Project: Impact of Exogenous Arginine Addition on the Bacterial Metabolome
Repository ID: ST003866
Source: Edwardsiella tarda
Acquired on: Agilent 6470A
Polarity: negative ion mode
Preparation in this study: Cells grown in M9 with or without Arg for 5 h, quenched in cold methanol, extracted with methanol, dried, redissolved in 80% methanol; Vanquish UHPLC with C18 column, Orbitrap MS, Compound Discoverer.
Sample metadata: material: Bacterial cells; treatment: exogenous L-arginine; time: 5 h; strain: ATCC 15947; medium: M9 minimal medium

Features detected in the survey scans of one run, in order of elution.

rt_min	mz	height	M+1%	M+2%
0.56	512.707	1.6e6	-	-
0.56	324.858	1.6e6	-	-
0.56	1066.442	1.6e6	-	-
0.56	586.709	1.5e6	-	-
0.56	464.277	1.3e6	-	-
0.56	627.723	1.3e6	-	-
0.56	644.660	1.3e6	-	-
0.56	368.793	1.3e6	-	-
0.56	776.576	1.2e6	-	-
0.56	119.914	1.2e6	-	-
0.56	324.880	1.2e6	-	-
0.56	143.938	1.2e6	-	-
0.56	404.797	1.1e6	-	-
0.56	688.672	1.1e6	-	-
0.56	584.638	9.8e5	-	-
0.56	102.197	9.0e5	-	-
0.56	263.859	8.1e5	-	-
0.56	222.862	4.9e5	-	-
0.56	234.863	4.5e5	-	-
0.56	543.712	4.5e5	-	-
0.56	658.639	3.3e6	22	37
0.56	699.652	3.3e6	-	-
0.56	421.796	3.2e6	-	-
0.56	551.727	3.1e6	-	-
0.56	538.746	3.1e6	-	-
0.56	541.710	2.9e6	-	-
0.56	145.940	2.9e6	16	72
0.56	770.584	2.8e6	69	-
0.56	376.851	2.6e6	-	-
0.56	502.760	2.5e6	-	-
0.56	660.709	2.4e6	-	-
0.56	544.690	2.3e6	22	-
0.56	312.859	2.3e6	-	-
0.56	456.754	2.2e6	-	-
0.56	768.638	2.2e6	-	-
0.56	106.942	2.2e6	-	-
0.56	620.711	2.1e6	50	-
0.56	472.759	2.1e6	29	-
0.56	704.647	2.0e6	-	-
0.56	398.759	1.9e6	-	-
0.56	676.651	1.9e6	-	-
0.56	496.788	1.9e6	-	-
0.56	469.780	1.8e6	35	-
0.56	422.786	1.7e6	-	-
0.56	492.770	1.7e6	-	-
0.56	615.711	1.6e6	-	-
0.56	362.875	1.5e6	-	-
0.56	804.569	1.5e6	-	-
0.56	339.857	1.5e6	-	-
0.56	817.578	1.5e6	-	-
0.56	586.688	1.5e6	-	-
0.56	251.077	1.5e6	-	-
0.56	612.745	1.4e6	-	-
0.56	624.652	1.4e6	-	-
0.56	441.786	1.3e6	-	-
0.56	475.779	1.3e6	-	-
0.56	625.641	1.3e6	-	-
0.56	439.806	1.3e6	-	-
0.56	435.812	1.3e6	-	-
0.56	110.974	1.2e6	-	-
0.56	525.715	1.2e6	-	-
0.56	730.569	1.2e6	-	-
0.56	138.680	1.2e6	-	-
0.56	327.830	1.1e6	-	-
0.56	350.857	1.1e6	-	-
0.56	703.638	1.1e6	-	-
0.56	413.791	1.1e6	-	-
0.56	332.868	1.1e6	-	-
0.56	848.582	1.1e6	-	-
0.56	840.568	1.1e6	-	-
0.56	265.056	1.1e6	-	-
0.56	656.644	1.0e6	-	-
0.56	667.652	9.9e5	-	-
0.56	362.783	9.8e5	-	-
0.56	452.798	9.8e5	-	-
0.56	458.789	9.7e5	-	-
0.56	669.655	9.3e5	-	-
0.56	922.509	9.2e5	-	-
0.56	478.797	9.1e5	-	-
0.56	162.932	9.1e5	-	-
0.56	385.844	9.1e5	-	-
0.56	718.661	9.0e5	-	-
0.56	420.787	9.0e5	-	-
0.56	328.835	8.7e5	-	-
0.56	570.713	8.6e5	-	-
0.56	376.890	8.1e5	-	-
0.56	121.950	8.1e5	-	-
0.56	654.645	7.9e5	-	-
0.56	464.820	7.8e5	-	-
0.56	694.637	7.7e5	-	-
0.56	477.715	7.3e5	-	-
0.56	484.769	7.0e5	-	-
0.56	687.642	7.0e5	-	-
0.56	567.726	6.8e5	-	-
0.56	770.637	6.7e5	-	-
0.56	212.915	6.3e5	-	-
0.56	658.714	6.0e5	-	-
0.56	629.636	5.7e5	-	-
0.56	450.838	5.6e5	-	-
0.56	590.686	5.6e5	-	-
0.56	194.904	5.5e5	-	-
0.56	419.801	5.4e5	-	-
0.56	278.873	5.3e5	-	-
0.56	208.932	4.9e5	-	-
0.56	539.714	4.6e5	-	-
0.56	238.915	4.6e5	-	-
0.56	349.903	4.4e5	-	-
0.56	295.066	4.3e5	-	-
0.56	523.719	4.3e5	-	-
0.57	486.765	3.3e6	26	23
0.57	191.927	2.8e6	-	-
0.57	474.780	2.2e6	-	-
0.57	451.790	1.8e6	44	-
0.57	300.831	1.6e6	-	-
0.57	384.845	1.2e6	-	-
0.57	338.839	1.1e6	-	-
0.57	237.061	1.1e6	-	-
0.57	434.804	6.2e5	-	-
0.57	191.720	6.0e5	-	-
0.57	542.694	5.9e5	-	-
0.57	190.141	5.8e5	-	-
0.57	500.764	5.6e5	-	-
0.57	339.838	4.9e5	-	-
0.57	457.782	4.4e5	-	-
0.57	318.890	4.0e5	-	-
0.57	296.864	3.7e5	-	-
0.57	105.934	3.2e6	-	-
0.57	304.908	9.5e5	-	-
0.57	466.794	8.1e5	-	-
0.57	597.719	8.0e5	-	-
0.57	207.050	7.6e5	-	-
0.57	580.695	5.1e5	-	-
0.57	734.622	4.4e5	-	-
0.57	118.028	3.9e5	-	-
0.57	281.087	3.9e5	-	-
0.57	177.039	3.8e5	-	-
0.57	546.688	1.0e6	-	-
0.57	400.756	7.3e5	-	-
0.57	463.767	7.0e5	-	-
0.57	358.846	6.8e5	-	-
0.57	405.848	5.7e5	-	-
0.57	229.937	5.5e5	-	-
0.58	521.773	1.4e6	-	-
0.58	474.760	1.0e6	-	-
0.58	437.813	6.6e5	-	-
0.58	457.762	5.7e5	-	-
0.58	186.933	4.9e5	-	-
0.58	566.771	4.2e5	-	-
0.58	394.863	3.9e5	-	-
0.58	471.763	3.8e5	-	-
0.58	349.867	2.9e6	-	-
0.58	320.864	1.6e6	-	-
0.58	414.754	4.7e5	-	-
0.59	455.785	1.5e6	-	-
0.59	324.834	1.4e6	-	-
0.59	232.931	1.0e6	-	-
0.59	151.940	9.8e5	-	-
0.59	312.841	9.2e5	-	-
0.59	252.829	6.9e5	-	-
0.59	398.833	3.3e5	-	-
0.60	146.944	3.9e5	-	-
0.61	472.833	1.4e6	-	-
0.61	325.832	1.1e6	-	-
0.61	123.007	7.6e5	-	-
0.61	430.512	6.0e5	-	-
0.61	154.013	5.5e5	-	-
0.61	342.814	4.4e5	-	-
0.61	612.678	4.2e5	-	-
0.61	378.868	3.9e5	-	-
0.61	257.919	3.4e5	-	-
0.62	408.822	1.5e6	-	-
0.62	204.943	1.3e6	-	-
0.62	187.941	1.2e6	-	-
0.62	329.828	3.6e5	-	-
0.62	468.744	3.3e5	-	-
0.63	174.932	2.3e6	-	-
0.63	466.746	7.6e5	-	-
0.63	196.884	7.2e5	-	-
0.63	394.816	4.6e5	-	-
0.63	409.509	4.1e5	-	-
0.64	403.555	2.6e6	30	-
0.64	376.812	5.1e5	-	-
0.64	390.836	4.0e5	-	-
0.65	190.920	1.2e6	-	-
0.65	316.800	1.1e6	-	-
0.65	318.797	6.3e5	-	-
0.65	330.807	5.7e5	-	-
0.65	388.873	4.1e5	-	-
0.65	199.886	3.9e5	-	-
0.66	190.944	5.5e5	-	-
0.67	326.903	1.4e6	-	-
0.67	138.906	1.3e6	-	-
0.68	197.889	1.2e6	-	-
0.68	178.903	8.1e5	-	-
0.68	248.887	6.2e5	-	-
0.68	256.920	5.2e5	-	-
0.68	417.854	5.0e5	-	-
0.68	188.948	3.4e5	-	-
0.69	190.877	9.0e5	-	-
0.71	126.880	1.6e6	-	-
0.71	430.011	1.5e6	13	-
0.71	187.860	3.5e5	-	-
0.72	170.870	2.9e6	-	-
0.72	172.867	1.9e6	-	-
0.73	162.838	1.1e6	-	-
0.73	362.783	9.8e5	26	-
0.73	128.877	8.9e5	-	-
0.73	330.825	5.2e5	-	-
0.73	443.757	5.1e5	-	-
0.74	235.932	4.3e5	-	-
0.74	363.875	3.4e5	-	-
0.74	323.872	3.3e5	-	-
0.75	159.886	5.0e5	-	-
0.75	142.895	3.6e5	-	-
0.76	291.853	4.0e5	-	-
0.77	190.880	6.5e5	-	-
0.77	118.930	3.3e5	-	-
0.78	174.863	3.9e5	-	-
0.79	297.827	1.9e6	-	-
0.79	234.761	5.5e5	-	-
0.79	246.863	3.8e5	-	-
0.79	288.858	3.4e5	-	-
0.80	290.853	2.7e6	-	-
0.80	364.783	3.6e5	-	-
0.80	116.952	3.4e5	-	-
0.81	136.893	4.9e5	-	-
0.81	179.902	4.6e5	-	-
0.81	295.831	4.0e5	-	-
0.82	294.830	7.7e5	-	-
0.82	230.766	4.6e5	-	-
0.83	100.904	3.5e5	-	-
0.85	136.893	4.4e5	-	-
0.86	194.923	3.1e6	-	-
0.86	232.763	7.6e5	-	-
0.86	357.838	6.3e5	-	-
0.89	280.824	3.4e5	-	-
0.89	118.931	3.4e5	-	-
0.90	148.918	7.3e5	-	-
0.90	379.786	4.3e5	-	-
0.92	116.952	4.9e5	-	-
0.94	118.925	1.3e6	-	-
0.94	385.832	5.3e5	-	-
0.94	136.893	5.0e5	-	-
0.95	116.903	5.5e5	-	-
0.95	407.780	3.7e5	-	-
0.97	105.018	2.8e6	-	-
0.97	135.029	7.1e5	-	-
0.98	146.922	1.8e6	-	-
0.98	523.773	4.8e5	-	-
1.00	348.859	1.8e6	-	-
1.01	218.853	5.1e5	-	-
1.01	189.850	4.5e5	-	-
1.04	118.925	1.4e6	-	-
1.05	311.851	1.3e6	-	-
1.05	274.858	7.4e5	-	-
1.05	164.894	5.0e5	-	-
1.05	118.931	4.3e5	-	-
1.05	308.856	3.6e5	-	-
1.06	350.857	9.4e5	-	-
1.06	216.853	7.3e5	-	-
1.06	299.825	6.9e5	-	-
1.08	378.778	5.8e5	-	-
1.08	235.992	3.3e5	-	-
1.09	356.830	1.3e6	-	-
1.09	159.893	7.4e5	-	-
1.09	116.952	5.5e5	-	-
1.09	235.939	3.5e5	-	-
1.11	116.929	3.0e6	-	-
1.12	148.938	3.7e5	-	-
1.13	149.936	9.4e5	-	-
1.13	198.922	5.3e5	-	-
1.13	230.908	5.2e5	-	-
1.13	318.891	4.3e5	-	-
1.13	235.858	3.3e5	-	-
1.14	146.960	3.1e6	-	-
1.14	242.943	3.1e6	-	-
1.14	193.926	2.7e6	-	-
1.14	291.883	2.7e6	-	-
1.14	288.936	2.3e6	15	14
1.14	275.906	1.5e6	12	15
1.14	437.813	1.5e6	13	49
1.14	310.855	1.4e6	25	34
1.14	323.884	1.2e6	-	-
1.14	178.948	1.2e6	-	-
1.14	324.881	1.1e6	-	-
1.14	482.811	1.1e6	-	-
1.14	421.841	1.0e6	-	-
1.14	388.873	8.4e5	-	-
1.14	130.982	7.6e5	-	-
1.14	450.844	7.6e5	-	-
1.14	359.870	7.5e5	-	-
1.14	372.901	6.9e5	-	-
1.14	180.861	6.9e5	-	-
1.14	226.965	6.7e5	-	-
1.14	337.888	6.3e5	-	-
1.14	178.864	6.2e5	-	-
1.14	148.949	6.2e5	-	-
1.14	333.894	6.0e5	-	-
1.14	234.977	5.9e5	-	-
1.14	434.869	5.6e5	-	-
1.14	136.871	5.5e5	-	-
1.14	466.816	5.4e5	-	-
1.14	118.965	5.3e5	-	-
1.14	339.856	5.3e5	-	-
1.14	319.889	5.1e5	-	-
1.14	308.905	4.8e5	-	-
1.14	468.816	4.7e5	-	-
1.14	390.874	4.6e5	-	-
1.14	294.886	4.3e5	-	-
1.14	505.800	4.3e5	-	-
1.14	281.854	4.2e5	-	-
1.14	440.813	4.2e5	-	-
1.14	452.844	4.2e5	-	-
1.14	261.913	3.7e5	-	-
1.14	405.863	3.6e5	-	-
1.14	470.812	3.5e5	-	-
1.14	191.945	3.4e5	-	-
1.14	341.866	3.3e5	-	-
1.15	246.886	2.5e6	-	-
1.15	170.832	1.6e6	-	-
1.15	166.923	1.1e6	-	-
1.15	204.966	1.1e6	-	-
1.15	168.835	1.0e6	-	-
1.15	172.829	8.2e5	-	-
1.15	369.860	6.5e5	-	-
1.15	134.874	4.6e5	-	-
1.15	339.884	3.6e5	-	-
1.15	489.827	3.5e5	-	-
1.16	391.808	3.7e5	-	-
1.16	478.816	3.3e5	-	-
1.18	116.904	6.3e5	-	-
1.18	353.855	5.5e5	-	-
1.18	163.940	5.5e5	-	-
1.19	187.888	4.4e5	-	-
1.20	205.935	2.0e6	-	-
1.20	209.926	1.8e6	-	-
1.20	156.894	7.3e5	-	-
1.20	118.931	4.6e5	-	-
1.20	235.937	4.0e5	-	-
1.21	236.929	1.9e6	-	-
1.21	118.925	1.5e6	-	-
1.21	162.892	1.2e6	-	-
1.21	176.961	1.1e6	-	-
1.21	209.934	5.2e5	-	-
1.21	379.820	3.5e5	-	-
1.21	235.994	3.4e5	-	-
1.22	375.843	2.3e6	-	-
1.22	262.911	9.1e5	-	-
1.22	160.892	8.6e5	-	-
1.22	392.846	6.1e5	-	-
1.22	424.817	6.0e5	-	-
1.22	204.956	5.6e5	-	-
1.22	188.887	5.4e5	-	-
1.22	181.931	4.0e5	-	-
1.22	234.761	3.5e5	-	-
1.22	256.920	3.4e5	-	-
1.22	256.846	3.3e5	-	-
1.23	326.903	3.1e6	7	55
1.23	371.900	2.9e6	-	-
1.23	178.977	2.8e6	-	-
1.23	420.840	2.7e6	-	-
1.23	303.913	2.6e6	-	-
1.23	394.890	2.4e6	-	-
1.23	260.916	2.2e6	-	-
1.23	184.915	2.2e6	-	-
1.23	275.918	1.9e6	-	-
1.23	206.972	1.8e6	-	-
1.23	316.947	1.7e6	-	-
1.23	443.830	1.5e6	-	-
1.23	142.995	1.4e6	-	-
1.23	299.918	1.2e6	-	-
1.23	310.930	1.2e6	-	-
1.23	329.838	1.1e6	14	-
1.23	488.828	1.1e6	-	-
1.23	377.843	1.0e6	-	-
1.23	396.890	1.0e6	-	-
1.23	138.859	9.8e5	-	-
1.23	152.977	9.0e5	-	-
1.23	439.888	8.7e5	-	-
1.23	416.846	8.5e5	20	43
1.23	237.930	7.6e5	-	-
1.23	445.831	7.2e5	-	-
1.23	264.934	7.2e5	-	-
1.23	190.887	6.6e5	-	-
1.23	378.918	6.6e5	-	-
1.23	330.898	6.2e5	-	-
1.23	297.900	6.0e5	-	-
1.23	224.913	5.9e5	-	-
1.23	343.905	5.8e5	-	-
1.23	375.877	5.8e5	-	-
1.23	252.903	5.7e5	-	-
1.23	384.935	5.6e5	-	-
1.23	238.931	5.4e5	-	-
1.23	247.923	5.2e5	-	-
1.23	397.825	5.0e5	-	-
1.23	332.921	4.9e5	-	-
1.23	129.935	4.7e5	-	-
1.23	161.893	4.5e5	-	-
1.23	410.864	4.4e5	-	-
1.23	158.892	4.4e5	-	-
